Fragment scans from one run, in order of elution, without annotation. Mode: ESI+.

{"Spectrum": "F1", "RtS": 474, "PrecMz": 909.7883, "peak_list": [[851.668, 100], [850.662, 4], [810.678, 10], [792.671, 15], [630.616, 8], [184.074, 6]]}

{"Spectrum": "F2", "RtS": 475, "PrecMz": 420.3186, "peak_list": [[420.317, 100], [411.311, 23], [403.352, 1], [403.236, 6], [403.138, 3], [392.330, 2], [385.135, 2], [383.179, 2], [367.336, 3], [362.394, 2], [355.088, 2], [355.081, 1], [337.212, 2], [329.156, 2], [325.039, 7], [321.155, 2], [313.003, 11], [297.018, 2], [288.200, 2], [279.692, 1], [275.157, 2], [268.975, 1], [264.270, 9], [222.030, 1], [222.018, 5], [213.087, 2], [185.080, 3], [162.947, 13], [157.013, 2], [150.025, 1], [136.929, 2], [118.918, 1], [104.105, 1], [100.115, 2], [88.076, 1], [86.098, 1]]}

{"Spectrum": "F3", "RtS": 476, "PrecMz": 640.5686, "peak_list": [[640.575, 100], [623.561, 1], [623.303, 1], [605.540, 17], [604.534, 1], [603.545, 1], [595.592, 1], [577.570, 5], [577.504, 1], [341.297, 6], [340.292, 8], [339.286, 5], [265.259, 1], [264.272, 1], [237.245, 1], [236.241, 1], [100.113, 12], [83.088, 1]]}

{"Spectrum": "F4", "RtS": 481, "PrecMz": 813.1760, "peak_list": [[802.689, 41], [802.661, 22], [801.673, 64], [794.686, 8], [783.633, 6], [765.595, 22], [764.588, 24], [753.616, 4], [651.666, 4], [650.638, 7], [641.607, 10], [640.612, 4], [640.591, 8], [632.640, 4], [185.076, 4], [184.073, 100], [125.000, 3]]}

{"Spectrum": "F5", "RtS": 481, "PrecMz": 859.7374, "peak_list": [[859.729, 24], [801.683, 100], [760.581, 3], [184.073, 17]]}

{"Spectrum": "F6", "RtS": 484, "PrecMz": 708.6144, "peak_list": [[691.475, 5], [690.512, 6], [667.232, 7], [663.448, 39], [631.534, 4], [621.595, 31], [609.598, 32], [608.583, 6], [607.390, 17], [603.589, 100], [602.606, 5], [602.580, 12], [593.555, 8], [593.505, 7], [591.589, 90], [590.585, 14], [585.571, 5], [573.583, 7], [551.324, 14], [279.287, 16], [278.284, 22], [263.257, 7], [262.251, 15], [100.113, 69], [89.115, 4], [88.113, 54], [88.077, 72]]}

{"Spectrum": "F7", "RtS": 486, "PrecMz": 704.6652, "peak_list": [[704.663, 100], [646.613, 2], [628.594, 4], [264.269, 1], [185.077, 1], [184.073, 4], [59.063, 10]]}

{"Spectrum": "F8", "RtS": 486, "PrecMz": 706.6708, "peak_list": [[706.672, 100], [689.624, 1], [689.583, 3], [689.547, 2], [671.596, 3], [671.563, 2], [647.611, 2], [647.556, 2], [630.610, 4], [629.612, 1], [629.538, 6], [591.580, 1], [591.567, 3], [591.473, 1], [577.367, 1], [369.350, 1], [367.337, 1], [282.264, 1], [185.072, 1], [184.075, 7], [111.089, 1], [100.112, 1], [60.067, 1], [59.064, 13]]}

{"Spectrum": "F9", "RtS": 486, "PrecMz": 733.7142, "peak_list": [[733.716, 100], [646.607, 29], [634.616, 28], [628.601, 89], [616.604, 53], [610.587, 8], [598.586, 4], [421.328, 5], [313.271, 4], [278.282, 7], [266.290, 3], [264.267, 11], [262.255, 5], [184.073, 14], [88.114, 15]]}

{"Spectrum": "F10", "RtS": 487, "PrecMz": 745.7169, "peak_list": [[745.714, 32], [646.611, 36], [628.601, 100], [610.589, 9], [264.268, 13], [262.253, 7]]}

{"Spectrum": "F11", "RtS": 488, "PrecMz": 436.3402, "peak_list": [[419.327, 21], [391.278, 100], [391.255, 6], [353.214, 8], [352.203, 11], [349.193, 11], [337.193, 12], [309.236, 5], [295.165, 5], [279.161, 15], [271.983, 10], [251.151, 5], [169.903, 4], [167.037, 26], [149.022, 87], [113.134, 3], [100.115, 5], [84.080, 4], [71.087, 6]]}

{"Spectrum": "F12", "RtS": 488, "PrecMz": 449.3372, "peak_list": [[449.337, 100], [428.799, 4], [419.343, 9], [410.333, 4], [366.272, 5], [350.338, 10], [350.225, 2], [59.063, 67]]}

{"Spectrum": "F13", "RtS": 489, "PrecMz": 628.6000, "peak_list": [[628.597, 100], [626.611, 1], [611.570, 1], [611.551, 2], [611.527, 1], [611.314, 1], [610.595, 6], [598.593, 1], [593.539, 13], [593.500, 1], [592.535, 1], [591.525, 1], [467.406, 2], [439.378, 13], [411.369, 1], [411.348, 14], [383.313, 4], [342.309, 1], [341.295, 2], [340.296, 1], [339.302, 1], [329.293, 2], [328.292, 1], [328.284, 1], [327.284, 1], [282.276, 1], [280.266, 3], [264.268, 8], [262.254, 15], [252.270, 2], [250.256, 1], [137.139, 1], [100.114, 1]]}

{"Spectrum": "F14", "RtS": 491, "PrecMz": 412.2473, "peak_list": [[412.252, 100], [203.122, 4], [100.112, 87], [83.087, 10]]}

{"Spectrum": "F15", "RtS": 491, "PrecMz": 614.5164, "peak_list": [[614.515, 100], [597.537, 3], [597.451, 6], [597.385, 1], [579.547, 4], [579.526, 11], [579.387, 5], [563.355, 5], [341.319, 1], [341.302, 3], [341.286, 1], [327.287, 4], [313.278, 2], [266.997, 1], [264.263, 1], [100.113, 30]]}

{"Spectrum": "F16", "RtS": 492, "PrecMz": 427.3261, "peak_list": [[427.328, 100], [418.322, 24], [406.343, 1], [308.209, 1], [295.212, 2], [264.268, 12], [222.022, 4], [184.069, 1], [162.947, 15], [136.933, 1], [118.919, 3], [101.115, 1], [100.112, 2], [86.097, 1]]}

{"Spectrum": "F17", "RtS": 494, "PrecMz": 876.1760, "peak_list": [[876.177, 100], [846.679, 2], [846.157, 46], [845.660, 9], [841.725, 2], [838.677, 32], [837.682, 54], [817.705, 56], [816.709, 6], [816.623, 9], [816.580, 2], [816.136, 3], [815.699, 19], [795.600, 4], [794.582, 5], [779.611, 8], [778.601, 18], [764.570, 5], [655.628, 4], [654.634, 3], [654.605, 8], [556.348, 5], [530.349, 3], [529.848, 2], [185.077, 3], [184.073, 30]]}

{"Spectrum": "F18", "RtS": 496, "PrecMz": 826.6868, "peak_list": [[815.699, 100], [778.608, 23], [654.612, 10], [184.073, 38]]}

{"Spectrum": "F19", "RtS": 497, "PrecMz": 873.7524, "peak_list": [[873.750, 19], [815.698, 100], [184.073, 15]]}

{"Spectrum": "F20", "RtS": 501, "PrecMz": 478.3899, "peak_list": [[478.385, 100], [460.184, 5], [427.826, 8], [427.323, 4], [88.113, 92], [88.076, 23]]}

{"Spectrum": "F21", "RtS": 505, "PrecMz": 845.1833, "peak_list": [[845.192, 54], [839.681, 18], [838.679, 100], [837.720, 7], [837.679, 89], [837.643, 6], [835.751, 4], [829.713, 11], [827.653, 29], [815.128, 8], [810.613, 4], [793.630, 26], [792.611, 24], [787.614, 5], [779.614, 18], [778.609, 13], [778.570, 10], [668.604, 11], [655.616, 4], [654.614, 9], [654.597, 4], [463.258, 5], [243.075, 10], [185.074, 4], [184.073, 73], [124.999, 4]]}

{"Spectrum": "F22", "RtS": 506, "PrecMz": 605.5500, "peak_list": [[587.594, 44], [575.598, 12], [335.177, 4], [283.282, 10], [282.280, 14], [279.117, 5], [265.272, 81], [264.269, 100], [255.251, 4], [254.248, 5], [253.272, 5], [252.268, 7], [251.256, 7], [250.252, 8], [237.241, 22], [236.238, 38], [224.237, 3]]}

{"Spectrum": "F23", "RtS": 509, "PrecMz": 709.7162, "peak_list": [[692.523, 5], [670.603, 5], [664.465, 4], [622.609, 36], [610.617, 5], [604.606, 100], [586.597, 14], [496.265, 3], [282.286, 3], [264.272, 5], [254.249, 8], [236.237, 22], [88.113, 33], [59.064, 13]]}

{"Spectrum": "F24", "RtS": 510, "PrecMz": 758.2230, "peak_list": [[758.219, 100], [503.106, 13], [429.089, 10], [415.035, 5], [355.069, 5], [341.017, 8], [326.965, 1], [295.105, 1], [281.051, 17], [266.999, 1], [221.083, 3], [207.032, 1], [184.073, 1], [147.065, 2]]}

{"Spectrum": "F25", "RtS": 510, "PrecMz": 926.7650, "peak_list": [[926.765, 100], [923.788, 1], [891.707, 1], [867.619, 11], [827.670, 7], [809.702, 3], [743.626, 2], [721.639, 1], [647.662, 1], [646.647, 1], [645.459, 3], [601.499, 1], [589.397, 3], [463.262, 1], [407.197, 5], [351.135, 5], [299.139, 1], [243.079, 3], [219.173, 1], [201.029, 1], [100.113, 1]]}

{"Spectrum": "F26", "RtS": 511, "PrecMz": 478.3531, "peak_list": [[379.269, 3], [88.113, 100], [88.077, 29]]}

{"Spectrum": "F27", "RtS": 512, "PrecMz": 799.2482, "peak_list": [[799.246, 100], [783.573, 8], [684.616, 1], [337.273, 1], [184.081, 3], [104.102, 1], [59.065, 7]]}

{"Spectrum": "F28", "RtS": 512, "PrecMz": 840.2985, "peak_list": [[840.296, 100], [810.088, 2], [792.100, 2], [782.563, 3], [781.589, 5], [780.541, 10], [780.498, 1], [763.524, 2], [656.622, 4], [632.630, 1], [185.065, 2], [184.069, 4], [100.113, 22]]}

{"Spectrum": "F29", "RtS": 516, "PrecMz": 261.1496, "peak_list": [[201.063, 27], [201.027, 4], [200.024, 4], [160.036, 26], [159.996, 17], [159.035, 26], [159.003, 13], [158.993, 8], [158.924, 4], [141.006, 32], [140.005, 31], [99.978, 36], [98.977, 100], [88.111, 7], [55.959, 3], [54.986, 4]]}

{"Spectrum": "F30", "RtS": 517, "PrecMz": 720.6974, "peak_list": [[720.692, 100], [718.356, 1], [703.573, 1], [662.632, 1], [660.612, 1], [644.651, 1], [644.626, 4], [633.638, 2], [621.624, 3], [621.453, 1], [619.623, 7], [618.616, 1], [605.562, 1], [579.533, 13], [369.352, 2], [317.209, 1], [184.070, 3], [100.113, 1], [59.063, 8]]}

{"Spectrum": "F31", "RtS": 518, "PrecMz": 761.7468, "peak_list": [[761.750, 26], [662.643, 30], [644.634, 100], [626.622, 10], [278.284, 7], [264.269, 10], [184.073, 13]]}

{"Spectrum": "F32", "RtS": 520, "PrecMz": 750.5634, "peak_list": [[750.553, 100], [709.364, 27], [663.447, 2], [651.648, 29], [650.640, 8], [645.634, 1], [633.641, 8], [632.631, 2], [607.392, 2], [369.349, 1], [310.312, 2], [88.113, 6]]}

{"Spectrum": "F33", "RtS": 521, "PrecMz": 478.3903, "peak_list": [[478.383, 79], [88.113, 100], [88.077, 18]]}

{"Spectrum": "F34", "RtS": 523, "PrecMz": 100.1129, "peak_list": [[100.114, 55], [83.088, 71], [55.058, 100], [53.042, 4]]}

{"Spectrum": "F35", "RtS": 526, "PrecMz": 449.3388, "peak_list": [[449.338, 100], [379.917, 2], [350.345, 11], [350.100, 2], [100.116, 3], [59.063, 60]]}

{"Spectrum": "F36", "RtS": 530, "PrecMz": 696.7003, "peak_list": [[696.698, 40], [651.647, 32], [633.635, 100], [632.630, 4], [615.624, 8], [609.637, 4], [581.537, 40], [579.531, 5], [369.354, 3], [265.271, 10], [264.267, 16]]}

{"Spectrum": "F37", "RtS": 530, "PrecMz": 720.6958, "peak_list": [[720.691, 40], [703.573, 6], [703.511, 4], [685.598, 12], [634.632, 13], [621.642, 7], [621.615, 4], [605.556, 16], [579.534, 100], [423.386, 8], [369.351, 14], [337.268, 3], [335.217, 4], [313.269, 5], [184.073, 12], [100.113, 5], [59.065, 3]]}

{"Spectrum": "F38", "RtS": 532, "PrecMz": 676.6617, "peak_list": [[676.652, 52], [658.647, 100], [640.638, 11], [292.300, 10], [282.280, 4], [264.268, 19]]}

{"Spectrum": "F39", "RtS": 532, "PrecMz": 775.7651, "peak_list": [[775.763, 34], [715.458, 5], [676.661, 34], [674.637, 5], [658.648, 100], [640.639, 10], [292.297, 7], [264.268, 11], [184.071, 4]]}

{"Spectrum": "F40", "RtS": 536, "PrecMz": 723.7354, "peak_list": [[721.260, 6], [705.664, 6], [705.495, 6], [664.496, 8], [664.458, 6], [663.463, 21], [663.442, 6], [660.647, 7], [650.638, 71], [647.655, 12], [646.659, 15], [636.647, 80], [635.647, 20], [632.631, 100], [624.625, 29], [618.672, 5], [618.629, 19], [618.602, 11], [608.572, 38], [608.545, 8], [607.378, 5], [606.625, 12], [551.319, 8], [452.231, 10], [370.359, 14], [369.359, 15], [369.340, 5], [368.384, 6], [319.225, 7], [278.274, 5], [266.284, 6], [264.268, 23], [185.072, 6], [88.114, 32], [74.098, 31], [59.064, 46]]}

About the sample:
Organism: Homo sapiens
Clinical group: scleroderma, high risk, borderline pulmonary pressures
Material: plasma
Method: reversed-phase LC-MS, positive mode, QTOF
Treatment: rest
Dataset: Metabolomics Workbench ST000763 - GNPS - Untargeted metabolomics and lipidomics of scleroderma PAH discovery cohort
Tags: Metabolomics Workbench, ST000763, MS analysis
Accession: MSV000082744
